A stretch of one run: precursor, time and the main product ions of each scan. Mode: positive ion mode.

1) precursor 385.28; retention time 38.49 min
117.07(35)
146.10(35)
149.13(46)
163.12(46)
164.10(41)
168.10(50)
187.15(42)
296.32(35)
314.34(49)
323.19(86)
364.23(38)
368.24(38)
383.40(38)
385.29(100)

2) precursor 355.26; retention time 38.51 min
84.90(24)
117.08(27)
138.06(25)
146.76(25)
167.07(21)
181.08(23)
186.07(37)
309.89(26)
312.32(21)
331.30(30)
336.32(25)
353.12(28)
353.31(28)
355.27(100)

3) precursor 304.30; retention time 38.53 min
91.05(8)
121.02(12)
128.78(10)
134.10(14)
140.31(10)
202.94(9)
212.24(13)
213.24(9)
217.16(10)
235.08(10)
283.24(8)
283.73(12)
304.30(100)
304.36(12)

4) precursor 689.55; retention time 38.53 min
59.82(42)
96.00(40)
157.04(45)
173.15(46)
184.07(100)
185.08(35)
530.41(37)
549.47(52)
655.85(38)
686.43(58)
687.41(37)
687.62(40)
689.38(60)
689.54(65)

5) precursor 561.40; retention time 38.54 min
118.84(40)
262.26(39)
351.13(40)
403.72(45)
425.27(57)
546.54(46)
547.53(46)
558.45(39)
558.49(47)
558.98(38)
559.28(37)
559.40(66)
559.50(60)
561.40(100)

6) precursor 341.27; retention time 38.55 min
150.59(22)
207.93(3)
243.14(19)
257.27(18)
301.15(16)
303.22(15)
306.73(26)
339.25(36)
339.37(22)
341.15(23)
341.18(11)
341.26(100)

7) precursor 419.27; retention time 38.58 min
183.10(26)
221.07(21)
266.14(16)
278.20(23)
316.15(22)
336.32(16)
354.27(19)
377.31(18)
416.29(18)
416.33(23)
417.17(18)
417.30(22)
417.37(21)
419.27(100)

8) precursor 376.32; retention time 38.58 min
119.57(9)
196.05(14)
207.76(10)
247.50(10)
280.19(18)
289.14(10)
333.28(17)
363.55(14)
371.56(11)
373.46(11)
374.37(10)
376.02(10)
376.26(12)
376.32(100)

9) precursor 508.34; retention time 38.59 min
123.12(23)
171.07(18)
231.07(19)
243.12(22)
292.14(24)
368.32(34)
413.28(29)
441.29(19)
469.34(21)
488.42(29)
491.32(19)
505.37(24)
508.29(20)
508.34(100)

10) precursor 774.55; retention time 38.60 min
53.19(14)
184.07(100)
385.28(24)
386.27(18)
484.86(15)
743.57(20)
753.53(16)
758.56(15)
770.53(23)
771.53(19)
772.55(23)
772.62(20)
774.53(17)
774.56(15)

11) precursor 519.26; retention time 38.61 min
180.09(32)
262.25(21)
417.25(23)
433.14(23)
449.34(23)
481.29(22)
503.26(23)
515.40(21)
517.31(34)
517.43(23)
519.26(100)
519.32(38)
519.35(51)
519.45(21)

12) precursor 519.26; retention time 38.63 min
92.43(27)
104.11(33)
139.12(31)
161.11(29)
182.08(37)
264.29(31)
390.86(41)
449.32(27)
481.25(27)
516.33(31)
517.37(93)
517.44(34)
519.26(100)
519.32(61)

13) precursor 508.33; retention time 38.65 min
156.08(42)
173.03(42)
184.07(43)
205.12(39)
241.14(39)
367.31(100)
421.21(39)
459.94(40)
494.35(37)
505.34(59)
505.37(46)
505.41(38)
505.67(37)
508.34(43)

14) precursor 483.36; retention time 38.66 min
80.70(43)
341.30(89)
345.92(70)
414.22(41)
422.28(39)
432.01(41)
449.24(54)
465.33(40)
480.30(48)
480.59(60)
481.26(66)
481.30(89)
481.37(46)
483.37(100)

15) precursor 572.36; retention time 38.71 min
95.08(70)
146.97(64)
149.13(55)
178.77(53)
465.34(58)
470.82(62)
524.35(54)
569.21(100)
569.31(53)
569.37(50)
569.40(64)
570.34(81)
572.32(58)
572.37(100)

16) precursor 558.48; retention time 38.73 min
114.12(37)
148.20(47)
232.14(41)
240.92(42)
254.00(38)
254.48(38)
264.27(34)
265.27(49)
337.19(37)
473.49(35)
517.34(37)
537.50(64)
556.43(38)
558.49(100)

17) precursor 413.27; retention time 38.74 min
137.03(10)
171.00(11)
301.14(25)
301.47(9)
339.24(13)
349.20(12)
365.70(15)
372.08(10)
372.16(10)
393.26(9)
408.50(11)
411.17(10)
411.25(12)
413.27(100)

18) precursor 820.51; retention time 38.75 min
146.98(100)
184.07(98)
548.48(32)
569.47(52)
635.52(33)
645.48(33)
646.48(38)
752.52(67)
806.56(67)
807.57(31)
808.57(65)
818.58(46)
820.51(65)
820.61(49)

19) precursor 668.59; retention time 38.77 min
113.07(18)
165.08(15)
187.15(15)
224.49(22)
273.82(18)
310.99(15)
311.29(20)
312.30(17)
362.23(16)
489.36(26)
594.60(17)
664.94(38)
666.71(18)
668.60(100)

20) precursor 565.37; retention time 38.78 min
155.07(31)
190.51(34)
226.95(37)
250.26(27)
262.25(42)
263.26(38)
265.28(24)
533.37(31)
546.52(56)
562.41(71)
562.51(33)
562.55(24)
563.34(27)
565.38(100)

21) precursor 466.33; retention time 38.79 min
155.01(27)
161.07(19)
198.05(18)
265.97(27)
291.16(18)
294.32(66)
294.35(25)
296.32(18)
337.15(22)
392.29(23)
448.31(27)
464.30(19)
464.38(24)
466.32(100)

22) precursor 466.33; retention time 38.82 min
130.36(36)
292.20(28)
294.32(88)
295.32(34)
295.37(35)
299.16(30)
344.19(32)
425.29(33)
448.32(35)
450.42(45)
463.29(29)
464.29(29)
466.33(100)
466.52(33)

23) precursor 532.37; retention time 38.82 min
133.09(49)
147.11(49)
234.18(57)
262.25(100)
264.27(48)
282.06(67)
357.01(48)
393.33(49)
473.30(83)
529.30(65)
529.39(99)
530.32(95)
530.36(75)
532.37(92)

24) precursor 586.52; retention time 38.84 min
300.14(27)
431.27(24)
447.01(25)
527.20(23)
535.30(34)
552.31(34)
553.85(24)
568.34(35)
582.89(26)
583.71(35)
584.31(37)
586.34(23)
586.45(24)
586.51(100)

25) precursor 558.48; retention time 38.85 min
190.90(16)
264.27(12)
316.05(13)
394.61(13)
425.27(15)
451.22(11)
472.79(12)
506.49(12)
519.51(15)
537.51(12)
540.27(12)
540.36(11)
556.37(11)
558.48(100)

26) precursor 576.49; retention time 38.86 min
68.13(15)
141.09(16)
184.08(15)
474.94(14)
572.36(13)
572.84(14)
573.60(16)
574.33(14)
574.43(13)
574.88(16)
576.37(31)
576.41(16)
576.50(100)
576.88(13)

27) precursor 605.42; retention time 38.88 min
154.16(16)
173.08(16)
184.07(26)
254.13(20)
264.29(17)
432.31(15)
512.22(15)
535.79(18)
602.51(25)
602.57(18)
603.41(27)
603.50(37)
605.41(100)
605.49(20)

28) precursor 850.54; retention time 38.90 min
64.04(30)
91.56(38)
146.98(43)
184.08(61)
599.50(38)
646.50(53)
665.47(35)
669.61(30)
723.50(40)
777.11(33)
780.56(35)
806.57(49)
846.55(36)
850.55(100)

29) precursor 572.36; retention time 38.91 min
104.11(30)
146.98(40)
177.10(38)
184.08(28)
189.11(33)
335.23(34)
372.16(35)
555.12(31)
562.97(44)
569.37(39)
570.35(100)
570.84(52)
572.34(57)
572.37(36)

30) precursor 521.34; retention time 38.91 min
137.05(35)
162.08(49)
165.25(38)
184.07(47)
255.21(35)
259.10(38)
268.29(37)
506.70(34)
515.28(35)
518.83(40)
519.34(100)
521.29(38)
521.35(85)
521.41(37)

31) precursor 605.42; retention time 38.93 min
96.14(15)
158.96(15)
184.07(19)
250.25(35)
254.24(16)
262.26(22)
293.19(15)
570.35(33)
602.51(36)
603.41(18)
603.51(24)
605.43(100)
605.53(21)
605.68(16)

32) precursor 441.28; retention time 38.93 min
133.10(30)
143.11(17)
212.56(31)
235.36(29)
307.13(17)
375.25(33)
404.36(17)
438.22(23)
438.26(35)
439.16(31)
439.34(51)
439.53(13)
439.71(16)
441.29(100)

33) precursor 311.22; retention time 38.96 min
113.19(17)
133.11(20)
141.09(20)
165.45(15)
190.68(16)
207.10(17)
268.33(13)
293.24(17)
296.19(14)
309.13(27)
309.20(17)
311.22(100)
311.26(26)
311.34(14)

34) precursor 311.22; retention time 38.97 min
91.34(12)
149.15(10)
154.03(14)
157.01(15)
172.02(9)
205.29(9)
207.50(11)
209.18(11)
224.42(11)
251.69(10)
268.20(11)
309.13(22)
309.16(10)
311.22(100)

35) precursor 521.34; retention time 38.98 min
104.10(25)
109.34(26)
125.01(22)
142.07(23)
184.07(38)
243.13(22)
263.25(24)
370.99(24)
506.50(22)
518.85(27)
519.34(23)
519.38(33)
521.34(100)
521.40(23)

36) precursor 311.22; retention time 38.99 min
128.65(9)
155.01(7)
192.28(9)
220.62(7)
222.15(7)
225.11(6)
231.80(8)
293.17(6)
303.97(5)
309.07(7)
309.14(7)
309.20(6)
309.30(6)
311.22(100)

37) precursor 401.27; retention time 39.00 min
168.07(7)
175.12(11)
184.07(15)
198.11(8)
203.61(11)
256.44(7)
283.27(9)
299.14(7)
311.13(9)
394.59(7)
399.33(15)
400.88(8)
401.26(100)
401.41(8)

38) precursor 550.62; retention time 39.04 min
184.07(28)
230.05(12)
264.27(37)
264.29(21)
291.19(14)
299.35(13)
380.94(12)
381.29(12)
507.48(12)
536.51(18)
547.49(27)
548.34(21)
548.83(13)
550.62(100)

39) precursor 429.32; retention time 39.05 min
158.97(12)
165.10(11)
244.22(11)
259.04(16)
304.16(13)
338.20(10)
386.20(11)
395.36(19)
401.24(12)
426.27(11)
427.29(12)
427.31(14)
429.27(11)
429.32(100)

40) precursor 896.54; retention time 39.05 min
78.02(48)
149.13(44)
374.30(44)
402.28(58)
543.44(51)
645.48(85)
646.49(51)
680.47(45)
752.57(49)
769.50(100)
828.55(92)
834.51(49)
896.52(55)
896.54(79)

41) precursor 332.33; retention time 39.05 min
91.06(57)
96.53(79)
113.35(56)
150.89(47)
207.44(53)
235.13(59)
240.28(69)
241.27(76)
292.42(40)
317.09(51)
330.25(60)
332.22(44)
332.33(100)
332.60(74)

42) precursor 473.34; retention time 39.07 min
172.11(21)
215.08(19)
262.13(23)
270.98(26)
291.21(16)
402.26(29)
403.27(23)
420.44(21)
429.32(19)
437.34(23)
471.25(19)
471.32(36)
473.11(20)
473.35(100)

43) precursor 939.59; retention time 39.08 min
339.09(22)
511.31(22)
554.38(22)
625.51(32)
670.51(22)
749.51(32)
752.50(23)
782.55(31)
808.46(49)
808.57(56)
863.52(25)
876.59(22)
931.81(27)
939.60(100)

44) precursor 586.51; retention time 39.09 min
127.07(13)
164.08(15)
195.10(13)
206.38(12)
486.27(12)
541.58(15)
546.49(14)
551.32(13)
577.38(13)
584.04(17)
584.35(23)
584.45(13)
586.52(100)
586.62(15)

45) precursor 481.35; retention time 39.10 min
116.05(29)
141.56(31)
158.19(27)
216.06(27)
256.04(26)
338.17(25)
343.74(35)
347.22(37)
347.61(27)
438.18(26)
479.30(46)
481.28(28)
481.35(100)
481.45(28)

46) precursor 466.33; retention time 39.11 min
111.11(24)
229.16(30)
294.31(59)
295.32(47)
312.33(45)
314.14(29)
379.35(26)
401.27(64)
402.26(26)
423.28(26)
424.29(41)
425.31(57)
463.77(26)
466.33(100)

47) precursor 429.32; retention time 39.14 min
119.03(13)
165.09(16)
184.83(10)
224.04(10)
239.63(10)
244.19(10)
311.20(13)
312.32(12)
315.14(11)
373.24(11)
427.30(29)
429.14(15)
429.22(10)
429.32(100)

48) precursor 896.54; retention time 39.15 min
99.19(41)
146.98(49)
278.05(39)
314.27(41)
376.33(44)
462.31(37)
645.47(84)
651.53(38)
717.51(55)
737.50(39)
828.58(46)
828.60(57)
834.52(41)
896.54(100)

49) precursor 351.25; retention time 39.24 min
184.06(29)
216.37(36)
251.26(35)
262.26(31)
302.17(27)
317.28(35)
335.29(34)
348.33(34)
348.59(34)
348.80(29)
349.18(52)
349.29(31)
350.91(28)
351.25(100)

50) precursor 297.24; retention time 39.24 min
116.40(20)
152.80(23)
205.19(15)
221.15(14)
241.75(26)
263.24(24)
268.19(19)
277.18(22)
295.05(20)
295.23(28)
297.12(17)
297.17(18)
297.24(100)
297.27(28)

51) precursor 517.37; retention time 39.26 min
147.73(8)
167.03(6)
193.12(6)
194.11(7)
261.08(8)
262.26(7)
304.53(7)
360.25(6)
382.98(7)
392.88(7)
515.32(10)
515.34(16)
517.37(100)
517.45(11)

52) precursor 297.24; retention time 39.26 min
98.20(21)
111.08(11)
158.11(17)
205.19(13)
212.73(14)
230.98(19)
251.16(15)
252.16(21)
255.54(16)
283.26(24)
295.21(20)
297.07(26)
297.24(100)
297.40(18)

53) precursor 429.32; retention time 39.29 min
226.95(16)
238.87(20)
283.56(17)
329.16(13)
329.19(25)
330.19(19)
347.19(15)
362.96(16)
413.17(14)
426.31(14)
427.29(34)
428.97(21)
429.32(100)
429.40(21)

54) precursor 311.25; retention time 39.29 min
66.19(38)
154.18(48)
186.85(29)
199.96(19)
213.11(47)
241.11(41)
253.14(31)
267.19(29)
308.71(25)
309.14(85)
309.21(96)
311.05(35)
311.26(100)
311.30(39)

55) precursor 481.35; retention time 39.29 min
119.09(37)
171.11(36)
214.08(30)
233.58(57)
298.07(26)
310.34(31)
341.31(42)
438.36(33)
440.06(35)
464.35(38)
479.09(26)
479.30(31)
481.27(100)
481.35(99)

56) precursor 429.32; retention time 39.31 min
145.10(30)
165.09(44)
178.16(27)
205.12(28)
228.97(27)
311.30(32)
314.31(25)
350.14(26)
398.29(25)
413.22(32)
427.13(27)
427.29(60)
429.32(100)
429.41(28)

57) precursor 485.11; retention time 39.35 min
167.08(7)
218.50(4)
270.34(4)
273.19(4)
348.21(5)
445.28(8)
482.31(6)
482.35(5)
482.38(7)
482.80(9)
485.01(5)
485.11(100)
485.27(5)
485.41(5)

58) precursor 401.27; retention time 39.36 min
60.20(17)
93.96(15)
95.25(11)
138.05(11)
159.12(12)
167.07(11)
232.66(14)
255.26(16)
264.27(13)
322.33(11)
329.45(13)
336.32(11)
363.20(13)
401.26(100)

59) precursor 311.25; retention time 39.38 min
135.04(26)
166.16(25)
172.67(27)
221.17(24)
243.07(17)
253.19(43)
308.57(17)
309.13(29)
309.17(34)
309.21(30)
311.04(40)
311.15(20)
311.22(41)
311.26(100)

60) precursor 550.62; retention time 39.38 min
104.10(32)
150.97(37)
184.08(30)
264.26(32)
270.28(32)
491.26(32)
507.51(34)
518.49(36)
538.34(33)
548.83(44)
550.36(34)
550.41(30)
550.63(100)
551.02(30)

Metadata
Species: Mus musculus
Mass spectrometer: maXis
Study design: Mass spectrometry of mouse samples from a maternal immune stimulation model of autism. Samples cover feces, intestine, cecum, brain and serum, plus plant feed and control runs.
Material: intestine
Study: Autism MIA mouse model 20140808
